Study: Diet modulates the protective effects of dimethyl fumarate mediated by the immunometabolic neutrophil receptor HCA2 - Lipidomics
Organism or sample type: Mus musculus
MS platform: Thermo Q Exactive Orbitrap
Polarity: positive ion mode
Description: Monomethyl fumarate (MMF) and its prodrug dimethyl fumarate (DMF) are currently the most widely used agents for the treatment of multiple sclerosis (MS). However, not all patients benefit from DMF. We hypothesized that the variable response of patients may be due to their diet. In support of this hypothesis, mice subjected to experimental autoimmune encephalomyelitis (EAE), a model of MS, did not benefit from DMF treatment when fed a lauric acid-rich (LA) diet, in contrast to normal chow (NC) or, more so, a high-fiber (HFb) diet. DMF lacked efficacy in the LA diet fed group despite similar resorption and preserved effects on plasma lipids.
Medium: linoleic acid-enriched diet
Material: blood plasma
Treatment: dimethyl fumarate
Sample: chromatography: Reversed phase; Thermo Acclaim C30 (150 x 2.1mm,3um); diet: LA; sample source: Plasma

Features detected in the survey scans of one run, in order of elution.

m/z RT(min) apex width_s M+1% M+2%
866.817 21.63 1.1e7 14 48 -
2015.816 21.63 9.8e6 11 151 92
591.571 21.63 5.6e6 19 - -
563.540 21.63 4.5e6 16 - -
1866.685 21.63 2.6e6 14 - -
565.555 21.67 9.3e6 11 49 -
537.524 21.67 8.9e6 11 - -
1952.789 21.67 7.6e6 11 79 54
1355.234 21.67 6.9e6 11 116 69
383.367 21.67 6.6e6 14 32 -
1994.749 21.67 5.6e6 11 158 -
815.745 21.67 4.9e6 11 - -
841.761 21.67 3.6e6 11 51 -
862.821 21.67 3.6e6 14 77 -
964.834 21.67 1.7e6 11 - -
654.619 21.72 1.3e7 11 48 -
1252.176 21.72 1.3e7 11 50 -
938.820 21.72 7.1e6 11 - -
1310.169 21.72 6.8e6 11 - -
1323.171 21.72 6.6e6 22 - -
607.566 21.72 6.1e6 14 - -
1297.160 21.72 4.9e6 14 - -
1919.718 21.72 4.6e6 19 72 -
1927.780 21.72 4.5e6 11 76 -
1005.937 21.72 3.7e6 11 - -
984.896 21.72 3.3e6 14 67 -
1902.767 21.72 2.9e6 11 - -
685.589 21.72 2.2e6 11 - -
372.371 21.72 1.2e6 39 - -
397.382 21.77 1.1e7 11 28 -
885.788 21.77 9.2e6 11 - -
695.574 21.77 6.4e6 20 - -
740.677 21.77 1.7e6 11 - -
714.619 21.77 1.6e6 17 - -
849.773 21.77 1.2e6 25 - -
920.864 21.81 7.0e6 14 72 -
946.880 21.81 5.4e6 11 64 -
1942.804 21.81 4.0e6 20 - -
806.796 21.81 3.5e6 9 - -
720.665 21.81 2.8e6 17 48 -
